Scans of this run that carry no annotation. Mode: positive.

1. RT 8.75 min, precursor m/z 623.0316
- 289.943 | 49
- 331.953 | 102
- 351.961 | 69
- 393.971 | 167
- 413.975 | 132
- 415.972 | 126
- 455.987 | 188
- 457.983 | 64
- 475.994 | 200
- 477.988 | 346
- 540.005 | 899
- 541.010 | 121
- 558.016 | 286
- 623.033 | 1000

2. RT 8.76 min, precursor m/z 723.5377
- 147.121 | 68
- 301.126 | 343
- 323.255 | 79
- 367.283 | 77
- 483.334 | 97
- 497.352 | 71
- 539.403 | 78
- 595.417 | 1000
- 596.416 | 339
- 597.423 | 86
- 635.453 | 203
- 636.446 | 93
- 706.533 | 78
- 723.540 | 250

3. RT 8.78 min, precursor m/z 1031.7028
- 335.218 | 117
- 389.229 | 126
- 445.251 | 119
- 589.372 | 135
- 629.366 | 179
- 757.502 | 118
- 769.491 | 215
- 813.474 | 146
- 857.580 | 134
- 901.569 | 125
- 943.614 | 664
- 944.615 | 474
- 1029.686 | 198
- 1031.703 | 1000

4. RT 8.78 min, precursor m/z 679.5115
- 197.083 | 87
- 257.100 | 503
- 295.225 | 83
- 367.280 | 113
- 439.300 | 380
- 453.320 | 108
- 481.354 | 80
- 495.362 | 109
- 550.418 | 105
- 591.424 | 1000
- 592.427 | 393
- 661.502 | 264
- 662.506 | 139
- 679.511 | 346

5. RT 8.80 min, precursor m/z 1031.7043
- 333.202 | 137
- 445.254 | 123
- 587.362 | 133
- 613.370 | 129
- 629.363 | 235
- 643.379 | 144
- 699.447 | 117
- 717.457 | 115
- 783.503 | 206
- 871.601 | 122
- 943.614 | 1000
- 944.613 | 495
- 945.622 | 177
- 1031.701 | 993

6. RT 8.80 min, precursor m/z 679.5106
- 173.117 | 200
- 189.116 | 165
- 257.101 | 445
- 277.213 | 199
- 383.242 | 333
- 439.304 | 489
- 440.301 | 184
- 453.315 | 186
- 551.390 | 1000
- 552.394 | 198
- 591.421 | 617
- 592.435 | 154
- 661.509 | 251
- 679.513 | 373

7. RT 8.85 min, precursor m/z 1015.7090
- 335.221 | 293
- 589.372 | 266
- 615.372 | 231
- 729.466 | 211
- 741.497 | 316
- 742.510 | 222
- 797.517 | 209
- 885.570 | 240
- 925.597 | 505
- 926.621 | 233
- 927.621 | 613
- 928.615 | 407
- 1013.704 | 331
- 1015.711 | 1000

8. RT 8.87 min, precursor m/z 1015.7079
- 333.203 | 170
- 335.214 | 168
- 531.330 | 176
- 557.338 | 165
- 629.368 | 215
- 643.394 | 170
- 701.466 | 228
- 797.488 | 251
- 885.567 | 411
- 925.610 | 258
- 927.623 | 619
- 928.623 | 421
- 1013.700 | 182
- 1015.711 | 1000

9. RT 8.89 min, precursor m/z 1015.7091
- 687.484 | 174
- 773.490 | 182
- 797.490 | 196
- 853.576 | 208
- 855.601 | 234
- 867.566 | 176
- 885.578 | 341
- 886.576 | 195
- 887.589 | 201
- 925.615 | 201
- 927.623 | 451
- 928.623 | 334
- 1013.697 | 177
- 1015.714 | 1000

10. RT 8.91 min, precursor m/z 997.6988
- 335.220 | 332
- 505.271 | 226
- 597.377 | 189
- 667.454 | 208
- 685.468 | 187
- 727.469 | 196
- 757.489 | 237
- 758.496 | 284
- 891.598 | 241
- 909.608 | 1000
- 910.614 | 707
- 911.620 | 330
- 979.685 | 184
- 997.705 | 584

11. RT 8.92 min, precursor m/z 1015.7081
- 335.220 | 349
- 589.333 | 297
- 629.368 | 320
- 701.452 | 287
- 725.450 | 299
- 741.463 | 247
- 853.576 | 356
- 885.572 | 380
- 887.583 | 382
- 925.603 | 430
- 926.601 | 238
- 927.629 | 533
- 1013.690 | 600
- 1015.709 | 1000

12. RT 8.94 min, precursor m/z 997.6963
- 335.220 | 391
- 505.277 | 211
- 739.478 | 214
- 757.489 | 440
- 758.493 | 219
- 781.495 | 338
- 821.519 | 283
- 851.557 | 208
- 869.571 | 391
- 870.573 | 238
- 909.607 | 1000
- 910.607 | 555
- 911.613 | 295
- 997.695 | 684

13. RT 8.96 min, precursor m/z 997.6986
- 335.216 | 308
- 667.456 | 364
- 685.464 | 250
- 741.451 | 260
- 757.485 | 520
- 781.496 | 391
- 796.580 | 266
- 869.586 | 597
- 870.586 | 316
- 907.587 | 256
- 909.605 | 1000
- 910.614 | 613
- 911.634 | 318
- 997.692 | 708

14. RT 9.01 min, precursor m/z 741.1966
- 167.057 | 775
- 184.077 | 151
- 225.046 | 226
- 239.096 | 338
- 299.063 | 1000
- 300.061 | 300
- 301.060 | 249
- 344.978 | 199
- 355.070 | 143
- 359.030 | 594
- 360.028 | 258
- 415.036 | 227
- 601.520 | 219
- 603.536 | 233

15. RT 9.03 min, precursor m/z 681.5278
- 109.108 | 21
- 257.098 | 29
- 381.185 | 23
- 439.301 | 56
- 481.352 | 28
- 551.391 | 1000
- 552.396 | 314
- 553.396 | 38
- 663.511 | 49
- 681.529 | 132

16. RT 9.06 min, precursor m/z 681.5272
- 109.106 | 47
- 257.102 | 46
- 281.175 | 30
- 295.217 | 29
- 339.253 | 39
- 439.302 | 35
- 453.314 | 32
- 509.395 | 33
- 551.390 | 1000
- 552.391 | 299
- 553.397 | 118
- 663.527 | 76
- 664.530 | 32
- 681.521 | 149

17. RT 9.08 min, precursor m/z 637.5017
- 154.061 | 48
- 213.077 | 172
- 296.187 | 42
- 337.160 | 41
- 395.270 | 127
- 409.286 | 41
- 437.323 | 47
- 465.355 | 44
- 507.365 | 1000
- 508.301 | 38
- 508.368 | 322
- 509.372 | 96
- 619.485 | 72
- 637.504 | 127

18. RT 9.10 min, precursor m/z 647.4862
- 138.032 | 126
- 177.090 | 1000
- 193.123 | 202
- 198.052 | 125
- 211.061 | 162
- 247.131 | 116
- 265.175 | 145
- 309.201 | 165
- 313.273 | 198
- 337.232 | 152
- 407.276 | 176
- 507.365 | 109
- 559.396 | 600
- 560.394 | 150

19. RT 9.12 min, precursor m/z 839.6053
- 109.105 | 292
- 135.120 | 223
- 147.122 | 238
- 149.135 | 281
- 151.115 | 407
- 161.135 | 214
- 259.207 | 259
- 261.221 | 226
- 277.216 | 1000
- 453.340 | 219
- 527.375 | 313
- 545.383 | 696
- 821.597 | 344
- 839.608 | 423

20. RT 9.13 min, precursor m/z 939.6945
- 109.108 | 478
- 151.115 | 249
- 161.132 | 288
- 227.131 | 437
- 229.141 | 338
- 277.215 | 1000
- 278.222 | 344
- 293.209 | 252
- 399.322 | 415
- 489.355 | 242
- 505.350 | 273
- 545.379 | 245
- 921.683 | 294
- 939.685 | 241

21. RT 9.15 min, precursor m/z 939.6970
- 109.107 | 364
- 147.122 | 265
- 161.137 | 184
- 173.129 | 194
- 259.208 | 193
- 261.224 | 237
- 277.216 | 1000
- 293.210 | 174
- 351.253 | 210
- 399.328 | 249
- 505.350 | 216
- 529.390 | 178
- 921.684 | 232
- 922.690 | 184

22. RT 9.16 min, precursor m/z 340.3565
- 338.340 | 10
- 340.357 | 1000

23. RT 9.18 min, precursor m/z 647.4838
- 109.103 | 45
- 190.120 | 62
- 207.104 | 106
- 211.061 | 59
- 263.127 | 129
- 286.144 | 95
- 304.153 | 59
- 313.273 | 59
- 318.242 | 58
- 322.157 | 58
- 378.227 | 67
- 519.365 | 1000
- 520.368 | 193
- 521.378 | 51

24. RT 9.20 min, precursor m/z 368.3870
- 95.094 | 10
- 97.071 | 10
- 130.163 | 67
- 131.168 | 28
- 186.188 | 16
- 200.200 | 15
- 238.251 | 23
- 256.263 | 59
- 312.326 | 215
- 313.321 | 32
- 314.331 | 14
- 324.361 | 15
- 366.377 | 43
- 368.388 | 1000

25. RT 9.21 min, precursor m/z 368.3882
- 130.164 | 163
- 144.141 | 16
- 186.188 | 23
- 238.254 | 28
- 256.263 | 51
- 257.279 | 15
- 284.329 | 16
- 285.334 | 18
- 312.325 | 212
- 313.327 | 69
- 314.348 | 14
- 326.335 | 28
- 366.369 | 54
- 368.387 | 1000

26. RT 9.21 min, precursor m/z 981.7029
- 724.482 | 144
- 741.494 | 222
- 753.493 | 120
- 781.530 | 191
- 805.518 | 425
- 806.526 | 119
- 875.603 | 256
- 876.606 | 187
- 893.611 | 1000
- 894.612 | 523
- 895.618 | 136
- 963.697 | 188
- 964.703 | 138
- 981.705 | 330

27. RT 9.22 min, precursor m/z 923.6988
- 135.119 | 357
- 149.134 | 234
- 173.122 | 260
- 261.223 | 371
- 277.217 | 1000
- 489.358 | 261
- 611.464 | 396
- 627.459 | 267
- 783.568 | 231
- 805.599 | 225
- 905.690 | 363
- 906.690 | 316
- 922.020 | 676
- 923.689 | 403

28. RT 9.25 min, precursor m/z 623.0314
- 287.947 | 55
- 289.944 | 56
- 331.953 | 128
- 351.958 | 82
- 393.971 | 226
- 413.976 | 131
- 415.972 | 113
- 455.986 | 218
- 475.993 | 222
- 477.989 | 403
- 540.006 | 1000
- 541.009 | 108
- 558.016 | 370
- 623.032 | 771

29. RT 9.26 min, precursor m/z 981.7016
- 335.221 | 255
- 741.491 | 725
- 742.498 | 244
- 753.493 | 221
- 765.495 | 808
- 766.496 | 430
- 781.495 | 285
- 835.581 | 458
- 853.578 | 921
- 854.601 | 363
- 893.610 | 1000
- 894.623 | 580
- 895.620 | 266
- 981.704 | 695

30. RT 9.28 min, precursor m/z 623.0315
- 289.942 | 81
- 331.953 | 113
- 351.958 | 88
- 393.970 | 191
- 413.974 | 141
- 415.971 | 150
- 455.987 | 216
- 475.991 | 257
- 477.989 | 328
- 540.006 | 1000
- 541.008 | 100
- 558.016 | 301
- 620.708 | 53
- 623.032 | 1000

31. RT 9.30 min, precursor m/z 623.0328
- 289.942 | 68
- 331.951 | 104
- 351.961 | 92
- 393.971 | 227
- 413.977 | 152
- 415.971 | 136
- 455.987 | 175
- 457.981 | 73
- 475.993 | 192
- 477.989 | 380
- 540.005 | 989
- 541.006 | 92
- 558.016 | 308
- 623.032 | 1000

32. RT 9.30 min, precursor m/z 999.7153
- 335.215 | 320
- 517.342 | 231
- 599.349 | 255
- 639.382 | 231
- 669.400 | 231
- 727.497 | 217
- 739.482 | 228
- 823.530 | 753
- 824.534 | 245
- 893.618 | 383
- 894.617 | 248
- 911.625 | 1000
- 912.626 | 623
- 999.712 | 604

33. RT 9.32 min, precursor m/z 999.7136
- 253.070 | 272
- 335.216 | 547
- 353.153 | 291
- 433.257 | 279
- 505.278 | 298
- 645.395 | 268
- 669.399 | 299
- 781.494 | 273
- 823.532 | 546
- 893.617 | 316
- 894.617 | 256
- 911.628 | 1000
- 912.627 | 524
- 999.704 | 478

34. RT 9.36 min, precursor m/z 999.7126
- 629.364 | 691
- 669.399 | 607
- 670.394 | 314
- 685.466 | 377
- 699.443 | 423
- 739.476 | 511
- 757.490 | 425
- 781.494 | 608
- 783.499 | 576
- 851.578 | 401
- 869.581 | 349
- 911.623 | 1000
- 912.618 | 378
- 999.707 | 787

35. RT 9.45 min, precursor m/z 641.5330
- 159.115 | 15
- 181.090 | 14
- 205.158 | 14
- 227.100 | 18
- 282.142 | 14
- 310.310 | 25
- 313.240 | 17
- 337.267 | 22
- 397.301 | 17
- 471.353 | 23
- 473.342 | 21
- 639.499 | 17
- 639.537 | 18
- 641.531 | 1000

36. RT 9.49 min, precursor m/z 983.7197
- 701.462 | 760
- 741.493 | 1000
- 742.491 | 453
- 743.499 | 297
- 765.503 | 348
- 835.572 | 383
- 836.570 | 468
- 853.582 | 631
- 854.584 | 442
- 855.602 | 428
- 893.619 | 332
- 895.629 | 825
- 896.639 | 874
- 983.723 | 750

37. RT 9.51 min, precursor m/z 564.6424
- 280.276 | 17
- 281.297 | 21
- 282.279 | 105
- 283.281 | 18
- 284.297 | 17
- 299.304 | 25
- 300.313 | 21
- 310.311 | 72
- 311.311 | 21
- 312.363 | 36
- 328.361 | 51
- 329.367 | 34
- 409.247 | 17
- 564.641 | 1000

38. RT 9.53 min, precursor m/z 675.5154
- 109.103 | 72
- 177.091 | 1000
- 178.091 | 137
- 193.123 | 218
- 211.054 | 67
- 263.161 | 65
- 265.174 | 190
- 337.235 | 294
- 338.240 | 70
- 341.312 | 73
- 383.243 | 67
- 497.378 | 79
- 547.427 | 68
- 587.421 | 234

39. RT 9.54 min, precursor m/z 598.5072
- 148.128 | 34
- 177.090 | 62
- 265.173 | 30
- 280.260 | 31
- 339.386 | 30
- 356.384 | 50
- 357.391 | 65
- 594.692 | 32
- 595.373 | 32
- 595.491 | 47
- 595.679 | 40
- 596.504 | 44
- 596.683 | 31
- 598.508 | 1000

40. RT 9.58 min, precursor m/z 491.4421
- 133.102 | 38
- 133.979 | 35
- 240.164 | 52
- 254.287 | 46
- 261.176 | 41
- 263.155 | 41
- 318.791 | 54
- 336.777 | 48
- 408.454 | 42
- 488.353 | 38
- 489.233 | 33
- 489.368 | 43
- 489.423 | 242
- 491.439 | 1000

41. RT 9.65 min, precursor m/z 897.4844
- 107.056 | 344
- 149.058 | 126
- 163.115 | 407
- 205.121 | 136
- 255.171 | 163
- 268.125 | 127
- 415.172 | 143
- 563.225 | 1000
- 564.232 | 485
- 619.294 | 857
- 620.292 | 203
- 675.356 | 593
- 676.357 | 183
- 731.415 | 170

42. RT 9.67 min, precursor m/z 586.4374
- 306.124 | 25
- 342.219 | 53
- 362.187 | 106
- 363.187 | 26
- 393.970 | 28
- 418.248 | 277
- 419.252 | 157
- 474.311 | 1000
- 475.314 | 388
- 476.311 | 48
- 530.374 | 342
- 531.381 | 98
- 558.015 | 46
- 586.437 | 63

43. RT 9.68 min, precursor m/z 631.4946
- 273.191 | 39
- 362.200 | 60
- 380.263 | 45
- 418.247 | 138
- 419.255 | 77
- 474.269 | 67
- 474.311 | 1000
- 475.317 | 312
- 476.333 | 52
- 530.373 | 586
- 531.375 | 149
- 586.437 | 258
- 587.437 | 130
- 629.566 | 68

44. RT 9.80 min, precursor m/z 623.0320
- 289.944 | 110
- 331.954 | 93
- 351.965 | 95
- 393.972 | 227
- 413.976 | 113
- 415.968 | 152
- 455.987 | 197
- 475.993 | 248
- 477.989 | 350
- 540.006 | 1000
- 541.007 | 92
- 558.017 | 344
- 620.707 | 123
- 623.034 | 663

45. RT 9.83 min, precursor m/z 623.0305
- 289.945 | 88
- 351.955 | 94
- 393.971 | 231
- 413.976 | 157
- 415.978 | 125
- 455.989 | 217
- 457.983 | 71
- 475.989 | 218
- 477.986 | 399
- 540.005 | 1000
- 541.013 | 85
- 558.017 | 290
- 620.706 | 210
- 623.033 | 868

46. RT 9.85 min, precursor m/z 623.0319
- 289.941 | 98
- 331.952 | 172
- 351.965 | 83
- 393.970 | 308
- 413.977 | 175
- 415.973 | 174
- 455.986 | 178
- 475.994 | 274
- 477.989 | 385
- 540.004 | 936
- 541.007 | 166
- 558.018 | 317
- 620.706 | 137
- 623.032 | 1000

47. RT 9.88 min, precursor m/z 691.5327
- 105.073 | 132
- 195.144 | 179
- 207.141 | 103
- 308.259 | 103
- 353.123 | 160
- 449.235 | 105
- 465.240 | 169
- 577.364 | 268
- 577.407 | 102
- 578.368 | 185
- 579.339 | 97
- 579.386 | 401
- 580.390 | 169
- 689.501 | 1000

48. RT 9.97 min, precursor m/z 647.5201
- 179.066 | 32
- 199.164 | 48
- 219.150 | 30
- 227.090 | 44
- 239.235 | 30
- 245.110 | 30
- 265.263 | 34
- 269.253 | 33
- 326.030 | 41
- 340.405 | 43
- 393.317 | 31
- 477.358 | 39
- 533.492 | 39
- 647.525 | 1000

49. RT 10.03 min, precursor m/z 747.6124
- 109.104 | 25
- 120.974 | 23
- 145.108 | 25
- 174.985 | 24
- 184.075 | 81
- 190.971 | 23
- 207.101 | 37
- 239.244 | 28
- 603.538 | 57
- 661.484 | 34
- 745.522 | 27
- 745.572 | 27
- 745.617 | 24
- 747.611 | 1000

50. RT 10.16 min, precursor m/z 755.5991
- 119.083 | 32
- 125.100 | 34
- 155.104 | 37
- 164.006 | 53
- 184.074 | 41
- 277.251 | 35
- 283.267 | 58
- 293.141 | 48
- 499.369 | 32
- 570.521 | 51
- 588.523 | 31
- 635.454 | 34
- 752.545 | 36
- 755.602 | 1000

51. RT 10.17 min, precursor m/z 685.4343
- 685.284 | 9
- 685.434 | 1000

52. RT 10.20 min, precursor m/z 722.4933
- 439.203 | 108
- 440.204 | 31
- 495.265 | 557
- 496.267 | 179
- 551.327 | 571
- 552.330 | 220
- 553.333 | 37
- 607.390 | 424
- 608.392 | 196
- 609.396 | 35
- 663.451 | 186
- 664.457 | 92
- 685.434 | 1000
- 686.437 | 63

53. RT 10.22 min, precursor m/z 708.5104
- 439.202 | 186
- 440.204 | 54
- 495.263 | 1000
- 496.268 | 265
- 497.271 | 58
- 551.326 | 980
- 552.330 | 337
- 553.332 | 59
- 607.388 | 722
- 608.393 | 279
- 609.401 | 52
- 663.452 | 365
- 664.460 | 159
- 665.462 | 43

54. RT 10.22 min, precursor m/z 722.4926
- 439.202 | 131
- 495.264 | 604
- 496.267 | 213
- 497.270 | 34
- 551.325 | 612
- 552.329 | 192
- 553.329 | 48
- 607.384 | 424
- 608.388 | 172
- 609.390 | 42
- 663.443 | 258
- 664.448 | 125
- 685.431 | 1000
- 686.437 | 63

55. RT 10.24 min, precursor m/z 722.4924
- 439.202 | 81
- 495.264 | 405
- 496.269 | 110
- 497.273 | 28
- 551.326 | 415
- 552.330 | 146
- 553.333 | 24
- 607.391 | 268
- 608.392 | 105
- 609.394 | 26
- 663.453 | 132
- 664.458 | 50
- 685.435 | 1000
- 686.437 | 71

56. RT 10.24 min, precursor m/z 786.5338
- 122.100 | 48
- 123.097 | 97
- 124.091 | 1000
- 125.086 | 202
- 184.075 | 32
- 495.264 | 156
- 496.275 | 40
- 551.327 | 167
- 552.328 | 47
- 553.339 | 26
- 607.392 | 96
- 608.394 | 41
- 663.457 | 60
- 664.458 | 30

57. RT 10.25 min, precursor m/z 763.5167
- 98.078 | 111
- 100.117 | 71
- 101.077 | 1000
- 102.077 | 43
- 102.101 | 26
- 102.132 | 380
- 103.130 | 36
- 109.105 | 27
- 155.106 | 44
- 495.253 | 25
- 551.320 | 44
- 607.386 | 52
- 663.440 | 26
- 761.563 | 28

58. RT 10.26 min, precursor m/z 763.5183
- 97.080 | 52
- 98.078 | 72
- 99.081 | 44
- 100.120 | 189
- 101.077 | 1000
- 102.132 | 159
- 104.084 | 29
- 137.142 | 29
- 153.094 | 27
- 160.121 | 30
- 184.081 | 29
- 495.259 | 31
- 607.385 | 27
- 663.483 | 32

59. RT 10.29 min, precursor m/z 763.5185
- 98.077 | 108
- 101.078 | 1000
- 102.080 | 94
- 102.133 | 286
- 117.077 | 39
- 125.984 | 32
- 165.172 | 41
- 183.139 | 29
- 467.386 | 30
- 468.382 | 37
- 489.362 | 34
- 495.254 | 33
- 607.410 | 49
- 761.652 | 35

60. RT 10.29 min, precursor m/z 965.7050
- 247.135 | 141
- 525.351 | 159
- 653.464 | 167
- 685.462 | 187
- 737.492 | 159
- 749.498 | 1000
- 750.499 | 370
- 766.507 | 167
- 820.589 | 199
- 837.591 | 471
- 838.591 | 313
- 877.620 | 439
- 878.630 | 302
- 965.697 | 314

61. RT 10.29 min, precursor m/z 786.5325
- 123.095 | 93
- 124.091 | 1000
- 125.087 | 136
- 184.075 | 150
- 227.127 | 36
- 229.147 | 34
- 247.139 | 40
- 277.216 | 46
- 495.271 | 81
- 551.330 | 112
- 552.324 | 38
- 607.385 | 104
- 663.456 | 73
- 664.454 | 39

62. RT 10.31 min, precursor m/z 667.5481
- 283.273 | 10
- 311.297 | 27
- 384.137 | 19
- 439.205 | 12
- 440.204 | 18
- 495.266 | 31
- 496.265 | 69
- 497.270 | 14
- 552.324 | 69
- 553.333 | 22
- 608.391 | 15
- 622.039 | 13
- 664.449 | 11
- 667.547 | 1000

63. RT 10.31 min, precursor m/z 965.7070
- 335.214 | 249
- 525.357 | 287
- 685.466 | 570
- 686.460 | 226
- 725.497 | 700
- 726.497 | 281
- 749.502 | 892
- 750.496 | 419
- 819.582 | 638
- 820.585 | 274
- 837.580 | 1000
- 838.594 | 438
- 877.622 | 317
- 965.700 | 232

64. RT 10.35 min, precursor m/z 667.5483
- 185.019 | 10
- 284.267 | 25
- 300.324 | 10
- 311.291 | 52
- 312.307 | 23
- 363.177 | 13
- 441.204 | 11
- 495.257 | 19
- 496.272 | 39
- 551.345 | 20
- 552.334 | 19
- 609.873 | 8
- 665.440 | 8
- 667.549 | 1000

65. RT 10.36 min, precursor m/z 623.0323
- 300.326 | 236
- 331.953 | 161
- 353.955 | 125
- 393.965 | 245
- 413.975 | 137
- 415.968 | 184
- 455.989 | 335
- 475.988 | 305
- 477.994 | 372
- 539.957 | 126
- 540.007 | 1000
- 558.024 | 332
- 620.708 | 285
- 623.026 | 958

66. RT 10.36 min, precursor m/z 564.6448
- 100.122 | 28
- 282.272 | 54
- 284.330 | 23
- 310.320 | 28
- 312.361 | 23
- 328.325 | 26
- 328.359 | 81
- 329.357 | 18
- 340.389 | 20
- 356.400 | 23
- 548.580 | 38
- 561.519 | 70
- 562.527 | 27
- 564.640 | 1000

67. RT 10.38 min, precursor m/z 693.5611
- 157.095 | 21
- 238.140 | 17
- 267.148 | 17
- 309.278 | 33
- 310.285 | 22
- 311.296 | 51
- 319.181 | 19
- 328.345 | 25
- 371.226 | 16
- 411.311 | 16
- 475.262 | 21
- 559.518 | 31
- 577.495 | 19
- 693.562 | 1000

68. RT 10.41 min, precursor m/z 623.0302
- 283.265 | 84
- 284.268 | 61
- 300.323 | 121
- 333.947 | 34
- 456.009 | 35
- 475.988 | 61
- 477.992 | 148
- 478.988 | 47
- 540.002 | 358
- 558.012 | 110
- 620.640 | 45
- 620.710 | 272
- 621.436 | 54
- 623.031 | 1000

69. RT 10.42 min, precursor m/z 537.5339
- 281.294 | 166
- 282.278 | 1000
- 283.281 | 176
- 284.334 | 25
- 299.306 | 136
- 300.310 | 36

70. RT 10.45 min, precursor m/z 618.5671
- 283.264 | 1000
- 284.267 | 215
- 285.275 | 53
- 349.969 | 48
- 351.956 | 45
- 352.943 | 51
- 393.973 | 73
- 395.964 | 55
- 455.996 | 115
- 457.992 | 49
- 475.991 | 102
- 477.993 | 198
- 540.006 | 420
- 558.022 | 145

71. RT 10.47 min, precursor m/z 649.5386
- 166.165 | 17
- 197.129 | 13
- 235.068 | 12
- 269.110 | 10
- 282.299 | 12
- 283.225 | 11
- 297.277 | 19
- 379.411 | 13
- 392.458 | 11
- 397.292 | 11
- 515.462 | 12
- 646.502 | 14
- 647.470 | 23
- 649.538 | 1000

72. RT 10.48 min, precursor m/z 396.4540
- 102.098 | 25
- 144.178 | 115
- 147.013 | 18
- 162.994 | 20
- 200.235 | 25
- 256.297 | 30
- 284.329 | 66
- 328.365 | 35
- 341.400 | 23
- 380.421 | 90
- 394.341 | 25
- 394.437 | 20
- 396.454 | 1000

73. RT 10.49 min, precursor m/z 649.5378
- 95.098 | 18
- 118.973 | 12
- 121.104 | 12
- 133.101 | 12
- 195.075 | 12
- 295.162 | 12
- 309.278 | 18
- 311.169 | 14
- 328.360 | 31
- 363.256 | 11
- 482.413 | 14
- 646.716 | 18
- 647.715 | 14
- 649.537 | 1000

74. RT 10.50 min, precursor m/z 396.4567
- 144.175 | 49
- 172.204 | 20
- 237.117 | 24
- 282.310 | 27
- 284.324 | 41
- 285.336 | 22
- 298.344 | 25
- 335.156 | 22
- 338.375 | 26
- 380.427 | 101
- 381.437 | 22
- 394.344 | 27
- 394.401 | 22
- 396.455 | 1000

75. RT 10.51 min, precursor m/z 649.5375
- 193.113 | 25
- 235.060 | 20
- 243.186 | 21
- 247.128 | 23
- 282.323 | 19
- 328.664 | 24
- 349.179 | 18
- 353.151 | 19
- 356.394 | 23
- 392.353 | 21
- 481.371 | 23
- 647.325 | 34
- 647.471 | 40
- 649.538 | 1000

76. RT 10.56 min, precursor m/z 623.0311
- 289.944 | 170
- 331.952 | 123
- 353.950 | 120
- 393.973 | 245
- 413.978 | 141
- 415.972 | 271
- 455.983 | 256
- 457.979 | 118
- 475.993 | 237
- 477.996 | 486
- 540.007 | 1000
- 558.013 | 240
- 620.705 | 407
- 623.032 | 979

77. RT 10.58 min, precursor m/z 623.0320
- 289.941 | 115
- 300.324 | 144
- 331.952 | 122
- 393.974 | 139
- 413.973 | 119
- 415.967 | 103
- 455.979 | 102
- 475.996 | 166
- 477.988 | 400
- 540.003 | 929
- 541.016 | 104
- 558.012 | 317
- 620.701 | 324
- 623.031 | 1000

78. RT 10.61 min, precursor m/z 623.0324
- 300.323 | 222
- 331.950 | 144
- 351.958 | 140
- 393.969 | 253
- 413.978 | 252
- 415.971 | 239
- 455.987 | 307
- 475.988 | 271
- 477.985 | 573
- 540.004 | 1000
- 558.013 | 469
- 620.708 | 508
- 621.417 | 150
- 623.031 | 972

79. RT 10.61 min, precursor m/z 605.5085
- 95.093 | 22
- 132.994 | 24
- 137.060 | 21
- 143.087 | 19
- 175.151 | 20
- 193.048 | 18
- 194.122 | 19
- 296.331 | 22
- 300.327 | 21
- 323.193 | 23
- 327.378 | 18
- 352.388 | 40
- 590.660 | 22
- 605.509 | 1000

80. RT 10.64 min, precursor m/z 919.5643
- 380.184 | 65
- 531.228 | 164
- 532.230 | 69
- 559.234 | 122
- 574.269 | 76
- 591.261 | 1000
- 592.267 | 289
- 629.424 | 69
- 659.267 | 102
- 677.297 | 431
- 678.297 | 252
- 726.500 | 74
- 917.128 | 65
- 919.553 | 128

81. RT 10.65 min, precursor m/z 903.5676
- 460.229 | 196
- 492.248 | 275
- 505.220 | 115
- 519.235 | 224
- 520.247 | 1000
- 521.250 | 300
- 548.281 | 138
- 575.268 | 155
- 593.275 | 101
- 606.280 | 902
- 607.288 | 252
- 635.290 | 161
- 886.560 | 286
- 903.568 | 764

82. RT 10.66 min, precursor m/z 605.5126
- 160.117 | 16
- 177.085 | 21
- 201.162 | 16
- 208.080 | 16
- 296.310 | 20
- 328.358 | 17
- 329.261 | 16
- 437.322 | 32
- 438.198 | 16
- 537.505 | 19
- 603.432 | 42
- 603.496 | 18
- 603.615 | 25
- 605.510 | 1000

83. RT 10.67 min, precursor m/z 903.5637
- 460.223 | 244
- 492.253 | 243
- 505.223 | 129
- 519.237 | 347
- 520.244 | 1000
- 521.248 | 303
- 548.278 | 150
- 575.261 | 113
- 593.273 | 175
- 606.283 | 898
- 607.283 | 370
- 635.287 | 177
- 886.561 | 156
- 903.565 | 789

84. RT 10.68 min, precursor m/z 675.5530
- 117.097 | 51
- 137.057 | 47
- 161.138 | 55
- 199.027 | 48
- 203.151 | 52
- 225.072 | 53
- 297.277 | 162
- 363.105 | 48
- 368.983 | 45
- 555.190 | 45
- 672.588 | 49
- 675.559 | 1000

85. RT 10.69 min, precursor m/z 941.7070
- 317.209 | 173
- 335.216 | 242
- 461.354 | 208
- 541.387 | 267
- 629.473 | 216
- 683.483 | 271
- 684.496 | 277
- 701.497 | 206
- 765.528 | 645
- 766.534 | 335
- 835.607 | 554
- 836.613 | 373
- 853.624 | 1000
- 854.621 | 706

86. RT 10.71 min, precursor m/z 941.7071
- 335.216 | 408
- 461.359 | 288
- 541.383 | 210
- 629.471 | 200
- 683.489 | 234
- 701.493 | 375
- 740.583 | 197
- 765.529 | 546
- 766.531 | 388
- 835.605 | 399
- 836.605 | 242
- 853.616 | 1000
- 854.622 | 568
- 855.627 | 202

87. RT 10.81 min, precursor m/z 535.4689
- 165.126 | 29
- 198.108 | 28
- 251.085 | 26
- 280.297 | 30
- 282.282 | 90
- 307.813 | 25
- 318.812 | 23
- 349.275 | 23
- 401.259 | 35
- 426.374 | 25
- 532.346 | 26
- 533.359 | 24
- 535.467 | 1000

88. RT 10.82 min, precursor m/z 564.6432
- 282.279 | 35
- 300.325 | 22
- 310.323 | 28
- 312.376 | 23
- 328.358 | 120
- 329.353 | 66
- 356.391 | 32
- 420.424 | 22
- 522.563 | 22
- 548.626 | 21
- 561.376 | 52
- 561.482 | 181
- 562.490 | 148
- 564.642 | 1000

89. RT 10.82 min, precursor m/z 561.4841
- 107.095 | 80
- 199.040 | 61
- 209.133 | 85
- 219.178 | 107
- 353.181 | 62
- 392.429 | 66
- 411.392 | 67
- 559.358 | 105
- 559.437 | 95
- 559.520 | 209
- 561.483 | 1000

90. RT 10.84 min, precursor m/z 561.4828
- 106.075 | 53
- 139.139 | 43
- 183.062 | 48
- 206.189 | 47
- 559.403 | 50
- 559.511 | 102
- 561.482 | 1000

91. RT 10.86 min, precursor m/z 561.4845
- 215.126 | 52
- 270.304 | 65
- 284.332 | 69
- 523.398 | 54
- 544.553 | 52
- 559.446 | 59
- 559.516 | 185
- 561.486 | 1000

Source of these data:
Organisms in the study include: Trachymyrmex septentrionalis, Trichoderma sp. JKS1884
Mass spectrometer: maXis
Treatment: PBS control
Material: fungus garden
Extract: dichloromethane:methanol 2:1
Time: day 4
Study: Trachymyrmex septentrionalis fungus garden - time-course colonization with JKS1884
